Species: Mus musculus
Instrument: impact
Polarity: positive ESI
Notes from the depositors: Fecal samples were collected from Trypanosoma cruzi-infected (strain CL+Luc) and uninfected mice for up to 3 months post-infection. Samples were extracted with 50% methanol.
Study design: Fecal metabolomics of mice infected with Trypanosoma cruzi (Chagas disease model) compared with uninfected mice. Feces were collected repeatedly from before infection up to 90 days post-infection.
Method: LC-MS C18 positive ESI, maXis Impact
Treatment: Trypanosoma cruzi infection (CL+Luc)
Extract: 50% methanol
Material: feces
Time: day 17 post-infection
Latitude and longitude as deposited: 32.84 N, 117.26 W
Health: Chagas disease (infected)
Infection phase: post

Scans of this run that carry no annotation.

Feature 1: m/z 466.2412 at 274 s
86.103:24|160.085:16|169.139:18|181.139:46|209.133:19|225.164:100|253.159:16|273.167:16|279.174:23|345.149:32

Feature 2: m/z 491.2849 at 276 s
351.189:6|367.184:3|369.199:8|419.264:75|420.267:16|489.316:5|491.286:100

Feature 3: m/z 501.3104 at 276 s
98.102:28|116.075:24|126.028:21|208.069:29|217.174:65|229.160:25|245.169:100|273.162:44|337.257:22|462.272:33

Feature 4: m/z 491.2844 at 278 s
233.166:5|351.187:4|367.133:10|368.142:5|369.199:6|387.189:4|419.265:63|420.268:13|489.317:4|491.285:100

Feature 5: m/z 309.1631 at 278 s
85.035:5|107.055:14|144.086:100|145.088:11|156.080:5|162.115:6|181.984:8|199.993:5

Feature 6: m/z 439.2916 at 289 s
85.034:36|103.081:20|123.049:89|131.076:100|137.065:42|144.109:14|249.190:21|277.183:81|379.215:17|439.291:29

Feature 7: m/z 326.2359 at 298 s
86.102:68|93.075:27|131.090:19|132.106:50|133.107:48|135.122:30|149.136:27|151.117:19|177.131:23|324.236:100

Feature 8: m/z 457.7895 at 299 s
107.090:9|121.108:10|149.102:14|159.122:9|161.137:7|351.187:9|355.266:15|389.253:100|429.228:8|447.243:13

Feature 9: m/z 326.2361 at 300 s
86.102:32|93.075:14|132.107:25|133.106:26|135.122:12|149.137:19|151.117:9|159.122:12|177.133:11|324.236:100

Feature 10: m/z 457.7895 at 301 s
133.107:12|149.102:26|157.105:10|159.123:15|161.134:12|351.187:24|355.266:12|389.254:100|390.259:10|447.244:12

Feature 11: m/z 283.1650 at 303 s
95.092:11|145.106:11|147.122:11|159.122:18|187.110:15|200.118:14|206.118:40|215.124:62|224.129:100|233.134:24

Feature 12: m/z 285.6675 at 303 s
133.107:10|145.105:10|159.122:20|187.110:11|196.114:10|200.119:14|206.118:40|215.125:69|224.129:100|233.133:32

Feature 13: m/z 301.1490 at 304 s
85.035:60|144.107:16|162.118:38|163.973:51|181.984:86|199.994:100|201.989:7|218.006:37|243.153:6|296.060:7

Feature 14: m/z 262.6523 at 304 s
173.095:18|191.106:19|193.042:13|195.108:15|205.110:15|214.116:48|217.078:22|223.122:100|232.126:70|241.132:26

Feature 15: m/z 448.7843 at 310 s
124.081:13|140.111:12|147.122:14|159.122:23|355.266:30|429.235:32|430.237:13|445.230:15|446.271:13|447.244:100

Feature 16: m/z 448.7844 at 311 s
124.082:20|140.111:21|145.106:15|147.123:17|159.122:19|355.266:39|429.234:33|445.228:16|446.265:20|447.245:100

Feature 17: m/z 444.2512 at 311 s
122.065:22|130.055:20|138.096:100|139.100:14|140.112:17|148.066:17|207.154:20|251.180:47|279.175:12|444.251:21

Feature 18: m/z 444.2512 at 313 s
122.065:18|130.056:22|138.096:100|139.100:15|140.113:16|148.065:25|207.152:20|251.179:51|279.174:14|444.248:23

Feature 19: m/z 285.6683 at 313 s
95.092:10|107.091:11|147.121:10|159.122:15|187.109:12|206.118:45|215.124:80|223.123:10|224.129:100|233.134:32

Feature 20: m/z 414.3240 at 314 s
85.034:62|95.092:9|109.106:11|112.118:8|121.105:8|133.106:10|144.107:12|145.107:11|335.194:8|414.323:100

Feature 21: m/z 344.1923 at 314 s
139.026:14|155.148:10|222.188:36|223.175:13|239.151:100|240.153:14|240.200:9|258.156:8|284.171:7|344.189:6

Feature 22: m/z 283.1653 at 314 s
95.091:22|157.106:25|159.120:21|200.117:21|206.118:40|214.116:25|215.123:84|223.121:26|224.129:100|233.133:29

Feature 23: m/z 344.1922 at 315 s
88.044:10|111.032:9|121.106:9|139.024:13|155.147:17|187.042:10|222.190:38|239.150:100|258.159:9|344.193:11

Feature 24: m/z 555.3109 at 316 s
85.034:9|119.092:7|122.033:7|130.055:18|144.107:12|164.042:7|189.168:18|333.209:11|553.301:6|555.312:100

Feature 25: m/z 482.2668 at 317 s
158.101:25|169.138:13|176.111:66|188.148:25|245.169:14|289.194:65|317.183:31|335.193:100|336.196:17|353.202:73

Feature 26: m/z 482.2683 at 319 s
158.101:13|176.112:41|188.147:13|245.169:9|289.196:33|317.184:22|335.193:100|336.196:17|353.203:67|354.207:12

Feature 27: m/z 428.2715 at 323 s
85.035:6|147.122:6|159.121:6|199.153:5|213.168:7|245.157:7|355.267:100|356.270:26|373.278:7|411.224:14

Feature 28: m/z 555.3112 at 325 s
85.034:21|122.033:7|130.091:14|144.107:11|183.069:6|189.167:7|333.210:22|334.211:5|455.315:9|555.312:100

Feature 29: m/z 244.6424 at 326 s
91.060:33|97.973:45|105.077:49|107.091:30|170.083:50|183.091:30|203.063:29|206.119:37|215.124:39|224.130:100

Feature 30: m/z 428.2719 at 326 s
85.035:10|133.107:7|145.107:7|147.123:8|159.122:9|213.167:8|355.266:100|356.270:17|373.279:7|411.222:9

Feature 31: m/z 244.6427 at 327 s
97.973:35|105.075:39|107.091:43|145.106:36|170.083:35|177.090:26|206.118:26|215.124:41|224.129:100|233.136:26

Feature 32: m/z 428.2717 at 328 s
85.034:8|119.090:10|133.106:13|145.106:8|147.122:11|199.151:9|213.168:9|355.266:100|356.269:21|373.280:8

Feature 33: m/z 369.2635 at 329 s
133.106:6|145.105:8|147.123:7|159.120:7|213.169:8|239.182:6|254.207:11|355.267:34|367.247:8|369.264:100

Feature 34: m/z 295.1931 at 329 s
107.092:13|123.049:100|154.079:11|159.123:11|170.081:11|174.096:31|203.116:32|215.126:11|224.129:35|233.133:22

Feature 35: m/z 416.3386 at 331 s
85.035:67|121.107:14|144.106:14|145.107:25|161.136:16|213.169:16|339.256:14|381.316:19|397.312:25|416.338:100

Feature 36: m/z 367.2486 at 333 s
91.058:3|107.091:5|109.105:3|145.107:4|147.122:3|334.310:6|351.337:4|365.237:10|367.249:100

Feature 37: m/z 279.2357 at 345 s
81.076:33|93.075:39|95.091:54|105.075:27|107.090:33|133.107:29|135.121:25|215.125:50|224.129:100|225.132:34

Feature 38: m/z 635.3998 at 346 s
536.236:1|563.379:23|564.383:6|565.381:1|635.400:100

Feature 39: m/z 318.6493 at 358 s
119.091:18|145.105:17|202.024:17|210.047:16|220.032:25|238.043:30|246.011:18|256.054:26|264.023:45|282.031:100

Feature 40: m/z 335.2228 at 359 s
91.061:5|131.089:5|149.101:5|151.081:37|159.120:5|217.082:7|229.087:5|335.223:100

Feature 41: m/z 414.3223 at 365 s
95.092:32|105.076:26|109.106:37|119.090:29|135.123:32|147.123:29|161.138:33|357.280:100|358.286:33|414.323:48

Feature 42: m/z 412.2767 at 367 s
133.106:15|135.122:16|147.123:30|149.138:13|161.137:18|195.143:13|215.183:13|247.173:17|357.281:100|358.287:27

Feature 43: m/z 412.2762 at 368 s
109.106:16|133.106:16|135.122:20|147.122:17|161.137:21|215.185:18|247.172:21|355.267:23|357.282:100|358.285:28

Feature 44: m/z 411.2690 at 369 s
84.088:20|109.107:21|135.122:22|147.122:42|149.139:23|161.137:22|337.257:27|355.266:39|357.281:100|358.287:28

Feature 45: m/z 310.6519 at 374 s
147.122:18|202.022:28|204.036:21|220.030:28|230.016:35|238.042:45|240.058:36|248.026:49|266.037:100|293.215:34

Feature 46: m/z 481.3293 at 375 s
135.123:4|306.283:23|307.286:9|397.272:8|437.266:6|449.256:5|450.258:7|464.285:4|479.283:4|481.330:100

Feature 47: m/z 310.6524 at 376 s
186.027:17|202.021:17|220.032:25|222.049:24|230.016:22|238.043:47|240.057:21|248.026:52|266.038:100|267.042:14

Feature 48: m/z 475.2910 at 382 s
161.138:11|306.284:16|337.277:15|413.240:11|431.251:32|439.284:17|449.262:44|467.269:16|473.329:12|475.290:100

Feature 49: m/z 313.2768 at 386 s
81.077:18|95.091:34|105.076:11|107.091:16|109.107:15|121.105:15|139.116:12|147.122:13|293.215:100|294.218:22

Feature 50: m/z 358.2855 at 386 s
93.076:49|107.091:68|109.106:59|119.090:76|133.106:82|135.122:100|147.120:79|149.138:52|161.137:80|215.183:96

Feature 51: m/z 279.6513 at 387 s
81.076:19|104.112:31|112.996:24|125.005:20|131.007:20|136.937:28|180.961:24|184.078:100|198.973:33|216.983:18

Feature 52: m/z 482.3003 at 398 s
109.106:4|131.074:5|201.170:5|308.300:24|333.246:7|411.169:4|426.202:4|446.290:9|479.282:6|482.298:100

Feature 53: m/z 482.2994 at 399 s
81.075:5|159.121:5|165.096:5|308.300:15|309.298:11|333.242:6|339.285:5|446.790:8|480.283:7|482.301:100

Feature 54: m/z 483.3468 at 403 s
184.078:1|308.298:2|333.243:1|417.108:1|481.330:12|483.348:100

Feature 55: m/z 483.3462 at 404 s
109.106:1|126.024:1|147.122:1|165.097:1|208.074:1|308.296:2|313.281:1|427.281:2|481.328:11|483.346:100

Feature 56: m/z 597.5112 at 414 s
83.092:17|97.107:24|111.122:24|161.137:16|165.133:18|179.148:18|245.231:58|263.241:100|264.245:20|281.252:48

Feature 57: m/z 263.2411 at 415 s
81.077:85|91.060:40|93.075:40|95.092:100|105.075:55|107.091:43|109.107:68|119.090:47|133.106:49|245.230:44

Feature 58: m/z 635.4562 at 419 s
261.105:4|337.208:44|338.212:9|355.219:100|356.222:22|373.230:8|635.456:6

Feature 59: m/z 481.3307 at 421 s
104.111:9|125.004:6|165.094:22|184.077:13|187.041:6|205.124:6|317.248:12|479.271:6|479.317:7|481.329:100

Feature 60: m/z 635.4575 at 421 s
261.106:5|319.198:5|337.208:46|338.213:8|355.219:100|356.222:19|373.228:5|635.451:7
